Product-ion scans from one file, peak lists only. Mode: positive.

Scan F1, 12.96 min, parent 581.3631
(105.080, 31) (512.137, 10) (579.364, 22) (581.359, 38) (581.367, 34) (581.371, 100).

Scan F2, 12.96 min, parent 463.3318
(99.120, 5) (115.135, 4) (195.128, 5) (223.090, 4) (238.071, 4) (239.084, 5) (251.084, 5) (251.089, 3) (252.087, 3) (317.141, 4) (350.194, 4) (350.206, 8) (351.209, 4) (363.203, 4) (363.206, 5) (363.209, 4) (364.228, 4) (448.419, 3) (463.328, 19) (463.332, 67) (463.335, 100) (463.339, 39).

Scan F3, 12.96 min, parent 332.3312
(108.047, 9) (119.088, 13) (119.092, 3) (213.238, 7) (240.270, 13) (332.333, 100) (332.336, 62).

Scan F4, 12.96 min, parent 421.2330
(146.985, 6) (321.147, 14) (421.234, 19) (421.237, 100).

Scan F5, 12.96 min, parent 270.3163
(186.222, 1) (186.224, 2) (186.226, 2) (270.317, 100) (270.319, 76).

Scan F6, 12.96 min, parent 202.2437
(116.144, 19) (117.148, 100) (118.152, 19).

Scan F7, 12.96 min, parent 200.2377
(114.130, 1) (116.144, 6) (116.146, 7) (116.147, 2) (117.148, 1) (200.239, 100) (200.241, 95).

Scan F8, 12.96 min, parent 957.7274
(101.060, 3) (117.091, 3) (117.093, 4) (117.095, 5) (131.073, 3) (133.085, 3) (133.087, 4) (133.089, 14) (177.115, 3) (227.201, 52) (227.204, 100) (227.206, 43) (228.201, 3) (228.205, 13) (228.208, 5) (255.223, 3) (255.230, 7) (255.233, 20) (255.235, 23) (255.238, 11) (255.240, 4) (256.238, 3).

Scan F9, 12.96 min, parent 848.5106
(99.079, 36) (105.070, 40) (109.078, 44) (115.035, 5) (117.093, 100) (131.086, 31) (133.089, 32) (562.412, 48) (596.476, 29) (846.090, 27) (848.505, 25).

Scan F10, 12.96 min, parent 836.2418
(99.082, 53) (99.084, 25) (101.060, 25) (115.113, 53) (115.114, 31) (117.091, 50) (117.093, 100) (117.105, 30) (118.097, 29) (131.109, 27) (133.087, 27) (133.092, 27) (173.156, 39) (175.137, 51) (299.731, 29) (302.676, 27) (389.275, 26) (447.309, 40) (829.901, 37) (834.222, 36) (834.588, 29) (836.246, 60).

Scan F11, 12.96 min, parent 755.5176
(103.078, 84) (109.078, 47) (115.114, 62) (117.093, 100) (124.086, 61) (133.085, 44) (133.089, 65) (145.124, 42) (147.105, 51) (173.156, 48) (243.184, 42) (300.237, 48) (302.190, 45) (305.233, 41) (369.242, 44) (388.776, 57) (504.023, 43) (521.370, 43) (566.880, 46) (752.237, 49) (753.854, 41) (753.898, 42).

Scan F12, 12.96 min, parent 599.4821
(111.083, 50) (179.146, 53) (199.999, 14) (200.236, 29) (200.239, 100) (200.241, 91) (200.245, 49) (201.242, 30) (201.246, 66) (469.355, 25) (566.448, 11) (597.476, 30) (599.486, 60) (599.490, 30).

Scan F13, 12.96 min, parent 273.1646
(272.159, 5) (272.196, 11) (273.164, 18) (273.166, 17) (273.169, 100) (273.172, 73).

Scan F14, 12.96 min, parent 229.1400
(135.118, 27) (144.066, 27) (229.140, 92) (229.142, 100).

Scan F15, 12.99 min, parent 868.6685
(95.087, 7) (109.101, 5) (133.087, 9) (133.089, 11) (177.115, 3) (227.201, 59) (227.204, 100) (227.206, 34) (228.205, 3) (228.208, 16) (228.210, 9) (228.212, 7) (255.230, 5) (255.233, 23) (255.235, 32) (255.238, 19) (256.233, 3) (256.238, 9) (868.666, 4) (868.675, 10) (868.680, 10).

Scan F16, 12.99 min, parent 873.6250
(868.670, 6) (869.681, 31) (870.679, 19) (871.607, 31) (871.691, 26) (873.619, 66) (873.628, 65) (873.638, 100).

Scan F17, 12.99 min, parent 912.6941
(95.087, 4) (99.118, 10) (113.062, 5) (117.093, 10) (125.133, 7) (133.087, 11) (133.091, 18) (134.092, 3) (159.105, 6) (177.115, 5) (183.176, 10) (225.191, 6) (227.201, 50) (227.206, 100) (228.212, 11) (255.235, 21) (256.241, 14) (257.239, 3) (440.062, 6) (912.707, 9).

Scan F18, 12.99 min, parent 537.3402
(96.052, 11) (100.114, 44) (186.088, 37) (351.180, 36) (367.196, 38) (370.209, 34) (371.167, 29) (411.201, 33) (493.310, 22) (537.334, 32) (537.337, 96) (537.341, 86) (537.345, 100).

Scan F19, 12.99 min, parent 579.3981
(95.085, 48) (97.105, 56) (103.076, 57) (175.137, 53) (243.175, 53) (257.251, 56) (263.711, 52) (272.702, 50) (281.185, 68) (288.842, 86) (305.219, 100) (330.747, 53) (358.272, 64) (370.254, 60) (431.302, 48) (479.312, 55) (486.336, 60) (556.398, 57) (573.733, 72) (575.139, 65) (579.395, 67) (579.406, 66).

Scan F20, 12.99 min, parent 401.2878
(98.985, 9) (125.003, 10) (199.077, 9) (200.078, 4) (200.080, 5) (299.165, 8) (301.174, 13) (401.286, 30) (401.289, 100) (401.292, 59).

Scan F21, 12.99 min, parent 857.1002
(99.087, 15) (101.095, 15) (101.098, 25) (103.076, 18) (115.113, 48) (117.089, 19) (117.093, 36) (129.094, 17) (133.087, 33) (157.122, 36) (212.137, 18) (446.330, 16) (850.790, 16) (852.256, 16) (854.463, 25) (854.638, 33) (855.133, 34) (855.137, 48) (855.484, 17) (855.572, 20) (857.103, 23) (857.107, 100).

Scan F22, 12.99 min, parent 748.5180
(99.081, 29) (99.082, 21) (100.085, 9) (100.087, 19) (115.075, 10) (117.093, 12) (117.095, 11) (157.126, 10) (302.215, 8) (744.292, 8) (746.034, 23) (746.043, 20) (746.047, 24) (746.535, 27) (746.539, 100) (746.544, 68) (746.872, 9) (748.510, 16) (748.514, 87) (748.518, 50) (748.523, 29) (748.527, 16).

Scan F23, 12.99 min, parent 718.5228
(127.151, 85) (133.089, 99) (393.298, 62) (457.868, 48) (476.807, 45) (709.523, 59) (716.169, 98) (716.494, 81) (717.010, 54) (718.522, 100).

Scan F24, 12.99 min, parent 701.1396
(115.114, 68) (117.093, 87) (133.087, 70) (173.154, 73) (272.702, 80) (402.756, 54) (410.301, 43) (413.971, 47) (453.651, 45) (690.226, 44) (694.172, 45) (698.726, 47) (698.956, 48) (699.486, 63) (699.490, 100) (699.495, 98) (701.147, 90).

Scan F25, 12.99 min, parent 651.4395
(133.085, 57) (230.133, 65) (241.197, 92) (243.182, 63) (261.177, 57) (261.215, 71) (302.209, 64) (326.745, 100) (327.762, 60) (328.269, 71) (330.199, 78) (350.236, 72) (351.269, 67) (428.334, 73) (445.389, 65) (452.346, 66) (483.323, 64) (594.051, 63) (616.384, 57) (629.074, 60) (648.142, 64) (649.410, 67).

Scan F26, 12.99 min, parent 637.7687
(115.114, 100) (117.093, 60) (147.103, 71) (173.158, 42) (273.200, 43) (300.210, 48) (301.221, 61) (301.224, 63) (343.988, 40) (349.225, 54) (351.230, 48) (402.800, 64) (409.264, 40) (427.049, 44) (604.150, 44) (631.332, 47) (633.664, 52) (634.986, 40) (635.667, 79) (636.125, 49) (637.768, 42) (637.776, 51).

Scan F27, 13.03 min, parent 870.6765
(109.103, 10) (111.121, 13) (121.104, 10) (133.087, 29) (161.139, 14) (163.153, 11) (184.179, 10) (200.241, 14) (211.203, 16) (227.199, 14) (227.201, 47) (227.204, 60) (227.206, 100) (228.208, 10) (229.216, 13) (255.233, 28) (255.235, 42) (255.238, 37) (256.236, 19) (256.241, 10) (868.670, 53) (868.675, 12).

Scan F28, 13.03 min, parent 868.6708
(99.118, 3) (133.089, 10) (135.102, 3) (177.115, 2) (183.178, 4) (199.169, 2) (199.173, 2) (227.204, 100) (227.206, 35) (228.203, 4) (228.205, 5) (228.208, 6) (228.210, 6) (255.233, 9) (255.235, 23) (255.238, 10) (255.240, 4) (256.238, 3) (256.241, 3) (868.670, 11) (868.675, 4) (868.680, 3).

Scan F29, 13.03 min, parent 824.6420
(133.087, 7) (133.091, 4) (135.104, 4) (183.215, 4) (221.145, 4) (225.179, 5) (227.204, 82) (227.206, 42) (227.209, 16) (228.208, 23) (255.228, 13) (255.233, 26) (255.235, 59) (255.238, 23) (256.238, 6) (256.246, 5) (283.272, 7) (299.261, 4) (824.638, 22) (824.642, 67) (824.647, 22) (824.651, 100).

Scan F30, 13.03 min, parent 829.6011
(130.161, 1) (196.132, 1) (227.204, 1) (227.950, 1) (228.208, 1) (256.238, 1) (559.317, 1) (826.649, 1) (827.640, 1) (827.654, 3) (827.676, 1) (829.605, 100).

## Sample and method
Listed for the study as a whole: Penicillium atramentosum, Vibrio cholerae O1 biovar El Tor
Acquired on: timsTOF fleX
Preparation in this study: LC-TIMS-MS/MS and MALDI-TIMS-qTOF imaging on a timsTOF fleX; samples at 1 mg/mL in methanol.
Sample: method: timsTOF fleX
Dataset: TIMSCONVERT Raw Data LC-TIMS-MS/MS MALDI-TIMS-qTOF-DD MAALDI-TIMS-qTOF-IMS
MassIVE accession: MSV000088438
